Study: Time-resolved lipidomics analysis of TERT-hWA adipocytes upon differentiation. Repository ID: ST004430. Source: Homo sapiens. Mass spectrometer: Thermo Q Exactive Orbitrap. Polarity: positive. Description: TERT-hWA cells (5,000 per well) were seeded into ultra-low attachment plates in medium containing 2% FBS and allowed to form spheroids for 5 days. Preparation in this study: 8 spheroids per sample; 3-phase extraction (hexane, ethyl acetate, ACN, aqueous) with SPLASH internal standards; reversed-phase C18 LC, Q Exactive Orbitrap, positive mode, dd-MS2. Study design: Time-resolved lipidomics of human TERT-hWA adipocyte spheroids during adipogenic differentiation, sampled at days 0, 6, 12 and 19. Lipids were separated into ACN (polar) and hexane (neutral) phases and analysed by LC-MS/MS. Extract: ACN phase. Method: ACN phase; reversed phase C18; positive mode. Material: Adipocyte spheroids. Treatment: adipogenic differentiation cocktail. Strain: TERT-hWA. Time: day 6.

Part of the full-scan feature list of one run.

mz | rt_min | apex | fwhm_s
400.343 | 2.96 | 3.0e4 | 11
546.357 | 2.96 | 2.7e4 | 21
321.241 | 2.96 | 2.5e4 | 29
629.370 | 2.96 | 2.1e4 | 67
391.108 | 2.96 | 2.0e4 | 13
644.833 | 2.96 | 2.0e4 | 37
401.411 | 2.96 | 1.9e4 | 16
750.795 | 2.96 | 1.7e4 | 19
702.537 | 3.01 | 6.2e4 | 85
287.155 | 3.01 | 2.5e4 | 107
384.311 | 3.01 | 2.3e4 | 13
648.424 | 3.05 | 4.0e4 | 29
304.895 | 3.09 | 1.3e5 | 273
392.337 | 3.09 | 5.6e4 | 16
285.064 | 3.09 | 3.0e4 | 160
536.804 | 3.09 | 2.7e4 | 69
366.807 | 3.09 | 2.4e4 | 107
813.537 | 3.09 | 2.2e4 | 11
267.121 | 3.09 | 2.2e4 | 42
271.116 | 3.09 | 1.9e4 | 37
418.259 | 3.14 | 9.6e4 | 16
401.233 | 3.14 | 6.1e4 | 16
482.856 | 3.14 | 3.3e4 | 193
386.291 | 3.14 | 2.6e4 | 11
791.525 | 3.14 | 2.3e4 | 11
306.192 | 3.14 | 2.1e4 | 27
747.498 | 3.18 | 4.6e4 | 13
769.512 | 3.18 | 3.8e4 | 19
366.264 | 3.18 | 2.9e4 | 43
500.787 | 3.18 | 2.1e4 | 29
360.363 | 3.23 | 6.4e4 | 11
376.191 | 3.23 | 6.1e4 | 13
725.485 | 3.23 | 4.1e4 | 11
424.307 | 3.23 | 2.3e4 | 34
329.245 | 3.27 | 9.4e4 | 11
399.395 | 3.27 | 8.2e4 | 13
376.319 | 3.27 | 8.1e4 | 13
320.280 | 3.27 | 7.8e4 | 11
348.311 | 3.27 | 5.7e4 | 19
703.472 | 3.27 | 3.9e4 | 21
